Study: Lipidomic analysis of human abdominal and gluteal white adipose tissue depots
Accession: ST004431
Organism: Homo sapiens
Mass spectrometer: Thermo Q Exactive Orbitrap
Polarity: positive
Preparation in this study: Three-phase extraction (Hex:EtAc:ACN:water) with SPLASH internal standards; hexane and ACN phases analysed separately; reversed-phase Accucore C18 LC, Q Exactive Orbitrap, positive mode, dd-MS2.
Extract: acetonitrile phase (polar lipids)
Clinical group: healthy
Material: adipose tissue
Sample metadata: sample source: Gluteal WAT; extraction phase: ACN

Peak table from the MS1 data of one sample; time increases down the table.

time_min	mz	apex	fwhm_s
1.47	253.1627	1.6e5	14
1.47	287.2009	9.8e4	38
1.47	309.2425	8.0e4	45
1.47	352.3217	5.3e4	19
1.52	315.1363	5.7e5	14
1.52	308.2226	5.4e5	8
1.52	262.8884	1.1e5	150
1.52	336.2537	9.8e4	11
1.52	350.2693	6.8e4	27
1.52	298.2464	6.4e4	48
1.52	363.8709	4.3e4	93
1.56	437.3750	3.7e5	11
1.56	459.3569	2.1e5	11
1.56	339.2172	1.1e5	11
1.56	351.2533	9.8e4	19
1.56	337.2014	7.0e4	21
1.56	344.3165	4.7e4	37
1.56	382.8379	3.2e4	21
1.61	293.1754	2.9e5	8
1.61	265.2168	1.9e5	13
1.61	384.3480	1.7e5	13
1.61	312.2539	1.5e5	13
1.61	286.2747	6.7e4	32
1.61	335.2577	3.2e4	21
1.65	294.2429	9.9e4	27
1.65	271.1909	4.0e4	69
1.65	415.1066	3.7e4	13
1.70	302.3060	5.0e5	11
1.70	310.2363	3.1e5	16
1.70	616.1780	2.3e5	16
1.70	298.2747	1.1e5	21
1.70	648.3870	8.8e4	11
1.70	477.0974	8.5e4	24
1.70	425.1354	8.3e4	27
1.70	653.3421	7.7e4	11
1.70	447.8448	6.2e4	118
1.70	499.0797	5.7e4	107
1.70	267.9181	5.4e4	118
1.70	261.2219	4.8e4	16
1.70	424.8371	4.7e4	45
1.70	374.2904	4.0e4	11
1.70	412.3429	3.1e4	27
1.74	269.2481	2.1e5	19
1.74	350.8931	1.1e5	145
1.74	616.4645	9.9e4	13
1.74	660.4910	7.7e4	11
1.74	486.8686	6.6e4	123
1.74	333.2409	6.0e4	40
1.74	358.1514	4.8e4	13
1.74	442.1258	4.6e4	13
1.79	311.2585	1.2e5	53
1.79	368.3166	4.1e4	35
1.83	280.2641	2.1e5	11
1.83	320.2568	1.6e5	16
1.83	572.4379	1.4e5	13
1.83	324.2537	1.2e5	11
1.83	542.3256	6.6e4	11
1.83	404.8199	3.9e4	51
1.87	296.2591	4.2e5	11
1.87	415.3904	2.4e5	13
1.87	548.3475	2.3e5	11
1.87	460.2948	2.2e5	11
1.87	336.3114	2.0e5	16
1.87	318.2416	2.0e5	13
1.87	504.3213	2.0e5	13
1.87	314.3423	2.0e5	8
1.87	592.3740	1.9e5	11
1.87	528.4116	1.8e5	13
1.87	372.3116	1.8e5	16
1.87	453.3468	1.7e5	11
1.87	294.8790	1.6e5	219
1.87	311.8691	6.5e4	123
1.87	337.2743	5.7e4	59
1.87	532.3857	4.5e4	16
1.87	492.8256	3.4e4	37
1.87	774.5498	3.4e4	24
1.87	378.8400	3.3e4	16
1.92	420.3845	4.4e5	11
1.92	371.3274	3.2e5	11
1.92	318.3009	2.3e5	11
1.92	255.2324	2.1e5	24
1.92	484.3857	2.0e5	13
1.92	281.1737	1.6e5	11
1.92	488.3595	8.7e4	27
1.92	518.3254	8.0e4	16
1.92	369.3005	7.7e4	13
1.92	435.8711	3.9e4	61
1.92	628.5000	3.7e4	19
1.92	366.3011	3.5e4	13
1.96	273.1855	4.0e5	11
1.96	440.3594	2.6e5	13
1.96	444.3330	9.4e4	19
1.96	379.8566	7.5e4	142
2.01	396.3330	1.9e5	13
2.01	370.2959	1.5e5	11
2.01	398.3274	9.9e4	43
2.05	498.4013	1.6e5	27
2.05	352.3066	1.4e5	13
2.05	386.3273	8.7e4	45
2.05	305.2475	5.9e4	91
2.05	400.3065	4.4e4	19
2.05	543.4307	3.9e4	21
2.05	331.0028	3.2e4	32
2.09	369.1259	4.1e5	13
2.09	414.1839	2.6e5	13
2.09	468.3098	1.5e5	13
2.09	370.3324	1.2e5	37
2.09	316.3217	1.2e5	13
2.09	335.2798	9.0e4	13
2.09	439.1512	7.4e4	91
2.09	674.5065	5.4e4	21
2.09	392.3142	5.3e4	11
2.09	507.1388	4.4e4	32
2.14	305.2693	4.2e5	16
2.14	308.2802	3.0e5	13
2.14	454.3751	1.6e5	29
2.14	766.5333	1.1e5	11
2.14	430.8544	8.0e4	126
2.14	630.4802	6.4e4	29
2.14	372.1669	4.9e4	24
2.14	456.1414	4.3e4	16
2.18	291.2536	4.6e5	13
2.18	288.2540	3.4e5	11
2.18	722.5068	3.4e5	11
2.18	322.2959	2.8e5	16
2.18	396.2753	9.8e4	21
2.18	586.4533	8.5e4	27
2.18	491.1131	7.7e4	96
2.18	367.2101	5.7e4	16
2.18	513.0956	4.9e4	72
2.18	646.4541	3.8e4	19
2.18	369.8883	3.6e4	24
2.18	345.2642	3.0e4	32
2.23	806.4812	2.2e5	11
2.23	542.4274	1.2e5	32
2.23	349.2956	6.1e4	27
2.23	272.2225	3.4e4	37
2.23	327.2024	3.3e4	19
2.23	372.0670	3.2e4	19
2.27	366.3222	1.1e5	24
2.27	291.2319	6.2e4	72
2.27	382.8380	3.7e4	19
2.27	267.1599	3.6e4	16
2.32	852.5700	2.4e5	11
2.32	441.3322	1.4e5	21
2.32	261.2430	4.4e4	16
2.36	762.4551	5.6e5	11
2.36	767.4109	4.1e5	11
2.36	808.5432	3.8e5	11
2.36	790.4865	2.0e5	19
2.36	320.2569	4.8e4	19
2.36	861.5996	3.9e4	48
2.36	289.2744	3.3e4	24
2.41	764.5168	3.7e5	13
2.41	728.4499	3.7e5	8
2.41	776.5746	2.9e5	11
2.41	507.3703	1.7e5	19
2.41	410.3486	1.5e5	27
2.41	372.3481	1.2e5	11
2.41	325.2741	7.3e4	56
2.41	394.3306	7.0e4	19
2.41	640.8957	4.1e4	24
2.45	732.5484	4.7e5	13
2.45	485.3583	1.7e5	13
2.45	332.2800	1.1e5	16
2.45	400.3431	5.4e4	61
2.45	395.7906	3.9e4	69
2.45	602.9318	3.6e4	40
2.49	281.2957	5.2e5	11
2.49	720.4907	3.4e5	11
2.49	282.2797	2.2e5	11
2.49	463.3439	2.0e5	13
2.49	542.3232	1.0e5	21
2.49	441.8321	9.6e4	19
2.49	323.2224	6.0e4	11
2.49	624.4420	4.7e4	78
2.49	376.3257	4.1e4	67
2.49	442.1258	4.0e4	43
2.49	904.6224	3.7e4	69
2.49	545.4620	3.4e4	61
2.54	676.4644	2.1e5	11
2.54	324.2903	1.7e5	13
2.54	486.3801	1.3e5	11
2.54	536.3904	1.0e5	75
2.54	558.4028	9.3e4	94
2.54	580.4166	8.8e4	75
2.54	293.2481	8.2e4	29
2.54	381.3413	7.7e4	11
2.54	441.8881	7.7e4	123
2.58	397.2958	2.9e5	13
2.58	412.3795	2.3e5	11
2.58	442.3536	1.8e5	13
2.58	419.3171	1.6e5	11
2.58	820.6011	1.6e5	21
2.58	339.2900	1.5e5	16
2.58	353.2683	1.5e5	16
2.58	329.2805	1.4e5	11
2.58	511.3046	9.1e4	19
2.58	378.2762	8.4e4	13
2.58	271.1545	5.3e4	13
2.58	554.8556	4.1e4	80
2.58	279.0940	3.4e4	80
2.63	482.3254	5.1e5	13
2.63	478.2941	4.5e5	11
2.63	319.2849	3.1e5	19
2.63	336.3114	3.0e5	16
2.63	438.3225	2.3e5	13
2.63	758.4963	1.6e5	11
2.63	307.1908	6.0e4	29
2.67	730.4653	5.2e5	13
2.67	735.4206	4.2e5	13
2.67	728.4504	1.6e5	13
2.67	514.3773	1.2e5	78
2.67	604.4432	7.6e4	13
2.67	536.8928	6.2e4	80
2.67	320.3165	4.7e4	16
2.67	509.8760	4.6e4	115
2.67	635.4086	4.5e4	11
2.72	375.2514	3.0e5	13
2.72	438.3953	2.8e5	11
2.72	331.2249	1.7e5	11
2.72	613.4266	1.6e5	19
2.72	492.3650	1.4e5	40
2.72	384.3115	1.3e5	13
2.72	560.4171	7.8e4	16
2.72	442.3350	6.7e4	16
2.72	297.2066	6.4e4	13
2.72	285.2430	5.9e4	78
2.72	453.1668	4.7e4	24
2.72	505.1286	3.9e4	29
2.72	393.2691	3.5e4	24
2.76	470.3515	2.1e5	16
2.76	311.2950	1.4e5	13
2.76	326.2694	1.1e5	13
2.76	341.3056	1.0e5	54
2.76	356.3530	7.2e4	48
2.76	292.2851	4.9e4	13
2.80	749.4006	3.4e5	11
2.80	744.4449	3.4e5	11
2.80	443.4217	2.9e5	13
2.80	448.3388	2.8e5	16
2.80	253.1803	2.1e5	19
2.80	878.6423	1.2e5	21
2.80	772.4767	1.1e5	13
2.80	342.3736	1.1e5	19
2.80	350.3061	9.5e4	22
2.80	427.2464	8.9e4	24
2.80	580.9184	5.3e4	72
2.80	515.3831	4.7e4	16
2.80	404.3380	4.6e4	16
2.80	362.2908	3.8e4	16
2.80	269.1754	3.5e4	32
2.85	448.4158	4.6e5	11
2.85	834.6162	2.6e5	13
2.85	426.3251	2.2e5	13
2.85	546.3569	2.1e5	13
2.85	760.4752	1.9e5	11
2.85	737.3994	1.5e5	14
2.85	472.3646	8.0e4	19
2.85	391.8300	5.8e4	120
2.85	431.8586	4.8e4	118
2.85	479.2626	4.3e4	72
2.89	790.5899	5.3e5	14
2.89	270.2797	1.1e5	19
2.89	385.1545	9.4e4	27
2.89	497.4250	7.8e4	38
2.89	541.4513	6.4e4	40
2.89	261.1120	5.2e4	110
2.89	401.1757	4.4e4	88
2.89	566.8900	3.8e4	32
2.94	408.2307	4.1e5	14
2.94	728.4500	2.7e5	11
2.94	407.3374	1.6e5	11
2.94	734.4107	1.2e5	16
2.94	429.3195	1.2e5	11
2.94	363.1724	9.6e4	19
2.94	252.0506	7.7e4	22
2.94	763.4575	7.6e4	16
2.94	385.8735	6.4e4	96
2.94	428.3377	5.3e4	19
2.94	321.2416	4.1e4	19
2.94	327.2021	3.9e4	22
2.98	402.3588	5.2e5	11
2.98	259.1696	4.0e5	11
2.98	464.4108	3.8e5	8
2.98	744.4803	2.9e5	11
2.98	346.3321	1.6e5	11
2.98	305.9127	1.3e5	313
2.98	373.9003	7.4e4	126
2.98	266.1733	6.8e4	120
2.98	493.1233	5.1e4	107
2.98	286.9492	3.8e4	24
3.03	399.3584	1.9e5	8
3.03	395.3649	1.5e5	155
3.03	638.3099	4.7e4	35
3.08	298.2747	1.4e5	8
3.08	428.3752	8.7e4	19
3.08	689.4933	6.3e4	46
3.08	560.8730	5.7e4	110
3.08	426.8421	5.5e4	96
3.12	398.3636	2.6e5	11
3.12	601.4414	1.3e5	32
3.12	447.9049	1.0e5	62
3.12	346.8808	9.5e4	145
3.12	583.8803	6.8e4	54
3.12	640.3939	6.1e4	80
3.12	299.3508	5.4e4	59
3.12	437.8761	5.2e4	62
3.12	369.8882	4.5e4	51
3.12	504.8595	4.5e4	38
3.12	442.1257	4.2e4	22
3.17	328.3578	3.7e5	16
3.17	362.9269	1.4e5	83
3.17	290.2774	7.8e4	32
3.17	379.9173	7.3e4	96
3.17	272.9450	5.7e4	115
3.17	602.9319	5.7e4	21
3.17	257.1369	4.8e4	131
3.17	515.8931	4.0e4	24
3.21	356.9102	1.8e5	414
3.21	749.4014	1.8e5	16
3.21	411.1725	1.3e5	16
3.21	293.1966	9.0e4	128
3.21	560.4164	8.3e4	11
3.21	307.8574	6.2e4	131
3.21	582.4032	5.9e4	30
3.21	340.3580	5.0e4	126
3.21	527.3682	4.8e4	120
3.21	460.2941	3.8e4	38
3.26	363.3110	4.9e5	11
3.26	518.3227	3.4e5	13
3.26	463.1316	2.9e5	11
3.26	384.3112	2.0e5	24
3.26	352.2465	1.2e5	54
3.26	334.3318	1.2e5	37
3.26	368.8833	1.1e5	99
3.26	558.9053	6.0e4	75
3.26	294.9395	6.0e4	78
3.26	368.2203	5.2e4	62
3.26	311.9296	4.4e4	30
3.26	374.8398	4.2e4	94
3.26	374.0638	4.1e4	67
3.26	331.0026	3.9e4	22
3.30	289.2741	4.1e5	37
3.30	412.3062	2.4e5	13
3.30	311.2561	2.4e5	21
3.30	385.2105	1.6e5	102
3.30	306.3005	1.5e5	37
3.30	290.8671	9.1e4	104
3.30	297.2793	6.3e4	27
3.30	359.3720	6.2e4	64
3.30	507.1389	5.8e4	38
3.30	659.2880	5.8e4	27
3.30	498.8429	5.7e4	118
3.30	277.1288	5.1e4	118
3.30	447.3482	4.6e4	32
3.30	453.8618	4.5e4	56
3.30	336.1293	4.2e4	22
3.34	579.9291	9.3e4	43
3.34	352.8981	7.2e4	107
3.34	602.4285	7.0e4	102
3.34	513.8899	6.2e4	48
3.39	454.2928	3.8e5	13
3.39	804.6031	1.9e5	16
3.39	450.3223	1.1e5	21
3.43	840.3774	5.2e5	8
3.43	341.2674	2.7e5	24
3.43	285.3350	2.0e5	110
3.48	836.5042	5.7e5	13
3.48	839.3732	5.7e5	10
3.48	583.4171	5.5e5	10
3.48	777.3839	5.3e5	10
3.48	443.3353	3.0e5	13
3.48	466.4110	2.8e5	13
3.48	378.3583	2.5e5	48
3.48	320.3160	2.0e5	13
3.48	255.2321	1.7e5	16
3.52	480.3091	5.3e5	13
3.52	760.5793	4.0e5	16
3.52	756.4887	2.8e5	13
3.52	306.2432	7.9e4	158
3.52	252.2174	7.8e4	107
3.56	758.4953	4.7e5	16
3.56	637.3062	3.1e5	48
3.56	392.2649	2.7e5	91
3.56	408.2861	1.4e5	62
3.56	399.3088	8.4e4	11
3.61	377.3267	5.6e5	19
3.61	682.3644	3.8e5	86
3.61	422.3848	1.8e5	21
3.61	717.5563	1.7e5	13
3.61	332.2799	1.3e5	11
3.61	505.3550	8.5e4	107
3.61	429.2618	7.6e4	91
3.61	274.2746	6.4e4	75
3.61	452.3376	5.7e4	13
3.65	337.2353	3.9e5	11
3.65	360.3113	3.3e5	11
3.65	375.3226	2.6e5	126
3.65	420.2774	6.0e4	48
